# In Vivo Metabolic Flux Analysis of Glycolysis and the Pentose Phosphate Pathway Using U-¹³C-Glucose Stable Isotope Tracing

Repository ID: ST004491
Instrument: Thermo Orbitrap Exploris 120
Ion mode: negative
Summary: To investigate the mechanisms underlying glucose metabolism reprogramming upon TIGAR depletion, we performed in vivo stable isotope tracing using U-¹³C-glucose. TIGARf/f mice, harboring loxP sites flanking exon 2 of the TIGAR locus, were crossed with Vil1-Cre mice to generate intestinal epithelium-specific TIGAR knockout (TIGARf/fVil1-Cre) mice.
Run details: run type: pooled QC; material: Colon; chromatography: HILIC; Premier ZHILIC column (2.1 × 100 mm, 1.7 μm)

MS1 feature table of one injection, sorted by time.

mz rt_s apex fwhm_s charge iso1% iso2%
98.025 170 7.6e4 5 - - -
121.016 171 2.8e5 5 - - -
93.046 171 6.1e4 9 - - -
133.051 171 3.4e4 5 - - -
89.035 171 4.2e4 3 - - -
115.040 171 4.2e4 4 - - -
88.992 171 3.0e4 3 - - -
124.007 172 3.0e4 4 - - -
75.009 172 4.8e4 5 - - -
122.035 173 4.7e4 3 - - -
89.037 173 3.1e4 2 - - -
94.981 173 2.5e5 3 - - -
113.072 173 2.1e5 3 - - -
92.035 173 1.8e5 4 - - -
74.025 173 1.7e5 3 - - -
79.957 173 1.4e5 3 - - -
127.040 173 1.1e5 3 1 10 8
102.020 173 7.5e4 6 - - -
106.981 173 6.2e4 3 - - -
125.991 173 6.0e4 3 - - -
157.062 173 3.7e4 3 - - -
71.014 174 3.3e5 4 - - -
85.029 174 1.9e5 9 - - -
116.035 174 8.4e4 2 - - -
113.024 174 3.7e4 8 - - -
151.040 174 3.2e4 5 - - -
87.009 174 1.9e5 5 - - -
101.024 175 1.1e5 3 1 6 -
118.927 175 7.6e4 2 - - -
109.016 175 1.3e5 6 - - -
116.035 175 1.2e5 2 - - -
147.066 176 3.2e4 3 - - -
156.945 176 3.9e4 28 - - -
122.035 176 3.9e4 3 - - -
114.949 177 6.3e4 6 - - -
146.983 177 4.1e4 6 - - -
116.035 177 1.8e5 3 1 4 -
122.976 177 1.7e5 10 1 3 -
146.082 177 7.5e4 3 1 6 -
98.025 177 6.3e4 5 - - -
80.917 177 5.3e4 27 - - -
100.934 177 4.8e4 6 - - -
99.926 177 1.1e5 3 - - -
126.031 177 6.8e4 5 - - -
151.040 177 4.4e4 28 - - -
111.020 178 1.8e5 9 - - -
126.905 178 1.7e5 18 - - -
112.986 178 1.4e5 7 1 3 -
136.892 178 1.4e5 4 - - -
98.949 178 1.2e5 5 - - -
156.991 178 6.7e4 34 1 6 -
87.003 178 5.7e4 12 - - -
100.946 178 3.9e4 14 - - -
135.971 178 3.3e4 31 - - -
114.934 178 2.2e5 8 - - -
104.013 178 9.6e4 2 - - -
75.009 178 4.7e4 5 - - -
74.025 179 1.4e5 7 - - -
98.025 179 9.1e4 8 1 5 -
120.035 179 2.9e4 3 - - -
95.934 180 1.1e5 2 - - -
75.009 180 5.5e4 2 - - -
142.051 180 2.6e4 4 - - -
119.035 180 2.0e5 3 - - -
73.029 180 1.6e5 3 - - -
128.072 181 2.3e5 2 1 8 -
147.066 181 7.3e4 3 - - -
140.984 181 4.6e4 3 - - -
76.023 181 2.6e4 3 - - -
96.942 181 2.6e4 3 - - -
100.934 181 1.1e5 3 - - -
99.009 181 6.0e4 4 - - -
139.007 181 5.9e4 3 1 9 -
117.056 181 5.0e4 3 - - -
98.949 181 1.1e5 3 - - -
112.986 182 1.5e5 3 - - -
87.009 182 1.2e5 6 - - -
92.034 182 5.8e4 16 - - -
122.035 182 4.5e4 4 - - -
80.002 182 2.5e5 5 - - -
134.047 182 2.3e5 4 - - -
84.991 182 2.1e5 5 - - -
121.016 182 2.0e5 8 - - -
71.014 182 1.9e5 4 - - -
118.016 182 1.7e5 21 - - -
100.934 182 1.6e5 4 - - -
122.976 182 1.5e5 3 - - -
85.029 182 1.2e5 3 - - -
112.015 182 1.0e5 8 - - -
150.023 182 6.6e4 4 - - -
104.013 183 1.4e5 11 - - -
146.046 183 1.0e5 2 1 7 -
136.026 183 9.7e4 6 1 5 -
75.009 183 7.9e4 4 - - -
102.056 183 5.2e4 6 - - -
76.970 183 2.6e4 24 - - -
99.926 183 1.2e5 6 - - -
119.017 183 1.1e5 16 - - -
112.052 183 3.2e5 22 - - -
80.002 183 2.5e5 2 - - -
109.016 183 1.2e5 6 - - -
126.031 183 7.5e4 9 - - -
124.007 183 4.3e4 14 - - -
135.042 184 2.4e5 13 1 4 -
145.027 184 1.6e5 20 - - -
87.009 184 1.1e5 5 - - -
112.015 184 1.0e5 6 - - -
120.020 184 6.8e4 22 - - -
93.046 184 5.1e4 6 - - -
122.035 184 3.7e4 3 - - -
144.067 184 3.7e4 4 - - -
89.028 184 4.5e4 5 - - -
116.067 184 4.2e4 3 - - -
136.892 185 2.0e5 6 - - -
79.018 185 5.7e4 2 - - -
78.919 185 4.6e4 27 - - -
146.966 185 2.7e4 17 - - -
134.047 186 2.1e5 4 - - -
152.002 186 1.8e5 2 1 5 5
122.976 186 1.2e5 6 - - -
130.051 186 9.5e4 2 - - -
132.900 186 3.9e4 24 - - -
117.075 186 1.9e5 4 - - -
98.949 186 1.1e5 3 - - -
85.029 186 1.0e5 5 - - -
80.965 186 2.7e4 15 - - -
73.029 187 1.5e5 4 - - -
109.992 187 2.8e4 2 - - -
118.933 187 3.1e4 2 - - -
114.934 189 2.0e5 17 - - -
87.009 189 7.9e4 3 - - -
126.031 189 6.9e4 4 - - -
73.029 190 1.3e5 4 - - -
99.926 190 1.2e5 10 - - -
112.015 191 7.8e4 3 - - -
114.949 191 5.4e4 6 - - -
134.047 191 2.3e5 4 - - -
112.986 191 1.4e5 10 1 5 -
75.009 191 6.3e4 3 - - -
98.025 191 5.2e4 6 - - -
121.016 192 1.7e5 6 - - -
134.011 192 5.9e4 6 - - -
100.946 192 3.7e4 12 - - -
137.987 192 2.4e5 3 1 3 5
136.892 192 1.7e5 6 - - -
85.029 192 1.4e5 5 - - -
87.009 192 1.0e5 5 - - -
94.981 192 7.3e4 5 - - -
101.024 192 6.9e4 7 - - -
111.009 192 5.8e4 29 - - -
80.002 193 2.3e5 5 - - -
112.986 193 1.5e5 11 1 5 -
119.017 193 1.2e5 6 - - -
104.013 193 1.2e5 3 - - -
133.014 193 1.1e5 4 1 8 4
115.921 193 1.0e5 3 - - -
112.015 193 9.6e4 2 - - -
74.025 193 7.7e4 8 - - -
147.030 193 7.3e4 10 1 8 -
79.018 193 6.6e4 11 - - -
124.007 193 4.1e4 6 - - -
122.035 193 3.4e4 9 - - -
112.040 193 2.6e4 6 - - -
130.087 193 3.1e5 4 - - -
96.020 193 2.3e5 4 - - -
99.009 193 2.2e5 5 1 4 -
84.991 193 2.0e5 2 - - -
121.016 193 1.9e5 5 - - -
109.016 193 1.1e5 9 - - -
102.020 193 8.0e4 2 - - -
134.011 193 6.8e4 5 1 6 -
126.031 193 6.8e4 4 - - -
73.029 194 1.3e5 2 - - -
120.035 194 2.6e4 3 - - -
112.015 194 8.6e4 6 - - -
136.026 194 7.7e4 5 - - -
143.916 194 3.9e4 28 - - -
115.059 194 1.9e5 2 - - -
100.934 194 5.4e4 5 - - -
87.009 195 7.5e4 1 - - -
103.040 196 2.0e5 3 - - -
88.040 196 1.7e5 9 - - -
85.029 196 1.0e5 3 - - -
87.009 196 8.6e4 3 - - -
80.965 196 2.9e4 12 - - -
90.028 197 1.4e5 5 1 8 -
98.949 197 1.1e5 4 - - -
102.020 197 1.0e5 5 1 5 -
146.046 197 1.1e5 4 1 7 -
72.045 197 5.6e4 3 - - -
85.004 198 3.3e5 6 - - -
136.892 198 1.7e5 3 - - -
73.029 198 1.2e5 6 - - -
136.007 198 8.0e4 3 - - -
98.025 198 5.9e4 6 - - -
138.023 198 4.1e4 3 1 8 -
118.933 198 3.2e4 4 - - -
118.927 198 1.0e5 9 - - -
93.046 198 3.9e4 4 - - -
121.016 198 1.3e5 3 - - -
